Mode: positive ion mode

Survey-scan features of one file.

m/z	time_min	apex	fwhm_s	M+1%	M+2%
266.875	11.12	2.6e3	6	-	-
288.920	11.12	2.4e3	11	-	-
257.975	11.12	2.5e3	3	-	-
234.946	11.13	5.2e3	5	-	-
355.040	11.13	4.4e3	14	-	-
277.870	11.15	2.9e3	2	-	-
185.114	11.17	5.1e3	34	-	-
155.977	11.17	4.5e3	15	-	-
219.899	11.18	5.0e3	5	-	-
272.929	11.18	2.8e3	2	-	-
259.895	11.22	5.0e3	14	-	-
279.910	11.22	3.9e3	4	-	-
220.169	11.23	2.9e3	5	-	-
260.925	11.23	4.1e3	13	-	-
195.962	11.24	4.8e3	4	-	-
257.975	11.24	3.0e3	6	-	-
216.089	11.25	2.6e3	3	-	-
260.922	11.26	4.4e3	5	-	-
219.896	11.26	4.9e3	3	-	-
248.900	11.26	3.9e3	19	-	-
277.870	11.26	2.5e3	3	-	-
257.979	11.27	3.3e3	3	-	-
255.006	11.27	2.3e3	3	-	-
278.935	11.27	2.3e3	2	-	-
279.907	11.28	3.4e3	2	-	-
355.041	11.29	3.9e3	29	-	-
219.899	11.30	4.3e3	2	-	-
145.001	11.30	2.6e3	4	-	-
239.969	11.30	2.4e3	3	-	-
220.166	11.35	3.7e3	15	16	-
239.969	11.35	2.6e3	2	-	-
216.086	11.35	3.3e3	4	-	-
273.955	11.36	1.1e4	3	-	-
144.998	11.37	2.6e3	3	-	-
276.895	11.38	3.8e3	4	-	-
279.907	11.40	4.1e3	3	-	-
272.933	11.40	3.5e3	13	-	-
187.056	11.40	3.8e3	18	-	-
145.002	11.40	2.8e3	5	-	-
241.976	11.42	2.7e3	2	-	-
